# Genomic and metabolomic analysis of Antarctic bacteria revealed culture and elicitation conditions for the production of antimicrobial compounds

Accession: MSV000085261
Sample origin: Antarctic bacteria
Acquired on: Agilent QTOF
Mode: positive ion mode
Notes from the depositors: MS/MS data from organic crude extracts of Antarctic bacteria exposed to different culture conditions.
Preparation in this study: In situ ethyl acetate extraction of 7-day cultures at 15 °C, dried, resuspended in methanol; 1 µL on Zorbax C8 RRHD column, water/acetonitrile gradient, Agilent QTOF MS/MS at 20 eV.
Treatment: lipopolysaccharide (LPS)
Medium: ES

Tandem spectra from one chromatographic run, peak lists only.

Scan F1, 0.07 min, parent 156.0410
50.0128/64
56.9654/84
57.9308/24
58.0320/28
72.9351/18
74.0112/47
115.0517/19
139.9010/100

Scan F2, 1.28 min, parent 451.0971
55.0484/100
55.0775/2
83.0730/67
94.9729/9
100.0600/20
100.0995/54
105.0570/42
112.9060/37
145.0846/40
156.8542/27
159.0507/21
186.9460/13
189.0366/18
259.9644/13
273.7942/13

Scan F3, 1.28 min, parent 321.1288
55.0435/42
65.0268/20
68.9872/39
77.0248/35
91.0412/100
93.0483/8
97.9563/25
104.0387/13
105.0577/13
115.0426/10
116.0499/18
118.0533/17
128.0553/7
131.0359/24
131.0695/29
141.0544/8
169.0472/10
186.0738/27
190.0648/22
195.0401/5

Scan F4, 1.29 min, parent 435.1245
55.0438/24
56.0104/52
60.9760/54
71.0400/100
88.0092/88
96.0322/62
106.0523/89
122.0847/42
124.0598/34
128.0509/45
129.0553/40
135.0888/44
136.0671/62
142.0627/65
144.0685/39
148.0592/25
151.9511/37
154.0511/57
160.0596/37
164.9985/28
186.0867/24
187.0920/76
188.0910/90
193.0510/30
193.1093/40
199.1228/25
207.0864/43
315.7729/27

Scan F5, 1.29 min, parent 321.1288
68.9986/31
70.0690/21
77.0388/17
91.0525/100
104.0623/38
105.0683/24
116.0555/68
116.0665/45
117.0518/55
127.0517/25
128.0608/38
131.0884/14
143.0820/14
152.0575/17
153.0683/20
169.0588/32
293.0891/10

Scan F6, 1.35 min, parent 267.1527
53.0370/71
56.9653/57
59.0051/18
66.0450/100
77.0374/92
79.0522/96
91.0567/34
100.9452/59
105.0452/55
115.0514/81
127.0565/36
129.0710/6
139.0505/43
140.0524/32
144.0795/97
154.0960/8
158.0958/85
175.8800/14

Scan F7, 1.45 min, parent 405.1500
55.0116/38
55.0481/51
65.0283/33
67.0442/46
77.0289/93
79.0438/32
86.9204/16
91.0433/100
93.0615/36
103.0404/15
105.0590/12
115.0403/32
116.0508/40
119.0722/24
121.0501/17
123.0312/32
123.0671/26
127.0399/18
129.0530/27
131.0756/32
133.0466/33
135.0278/17
144.0416/26
147.0533/28
148.0727/19
149.0436/24
159.0613/16
187.0519/10

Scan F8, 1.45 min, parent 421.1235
71.0461/35
81.0592/21
82.9699/50
105.0549/19
109.0529/27
112.0062/55
117.0401/39
120.0639/13
130.0607/14
132.0669/41
134.0816/100
135.0516/23
144.0779/36
145.0838/25
148.0561/50
151.0329/20
160.0560/3
162.0773/37
169.0748/67
217.0554/27

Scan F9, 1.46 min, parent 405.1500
55.0446/85
67.0450/46
69.0223/94
72.0453/36
77.0299/29
79.0460/39
91.0439/100
92.0464/37
93.0605/20
95.0382/19
95.0764/31
101.0465/53
103.0396/28
105.0574/45
107.0396/30
107.0758/35
111.0665/17
117.0619/31
131.0341/46
131.0749/98
141.0563/46
144.0449/43
147.0682/46
149.0423/31
152.0586/31
155.0674/24
156.0664/46
205.0757/28

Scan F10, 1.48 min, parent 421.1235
65.0311/57
69.0363/27
71.0555/32
79.0452/78
91.0430/100
93.0590/31
103.0426/16
105.0597/67
112.8911/46
125.0147/14
144.0641/8
161.9827/69
167.0544/39
170.0402/19
172.1048/43
185.1043/15
187.9929/35
191.0823/55
192.0775/17
200.9611/34
215.0158/49
222.0953/22
228.0127/39
256.0158/39
298.8826/24
316.0750/21
335.0760/20
357.0066/18

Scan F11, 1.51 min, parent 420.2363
53.0322/14
55.0487/100
67.0461/15
71.0433/20
77.0313/24
82.0575/18
91.0444/48
93.0230/25
93.0593/19
105.0581/58
106.0522/42
115.0392/15
116.0508/18
117.0553/33
118.9112/15
120.0649/15
123.0544/18
124.0628/21
131.0706/31
134.0439/20
136.0590/25
145.0504/24
146.0822/31
158.0798/15
160.0558/16
171.0606/17
171.0839/18
174.0706/16

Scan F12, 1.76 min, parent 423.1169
53.0375/30
55.0538/51
67.0533/58
69.0349/47
77.0364/27
89.0364/32
91.0523/56
93.0672/34
105.0677/53
106.0700/40
115.0533/33
117.0727/28
119.0817/46
123.0370/27
127.0534/35
129.0654/26
131.0443/25
131.0807/57
135.0765/84
136.0503/26
141.0723/49
142.0740/100
145.0622/79
148.0533/31
157.0617/40
167.0241/61
183.0737/29
185.0335/25
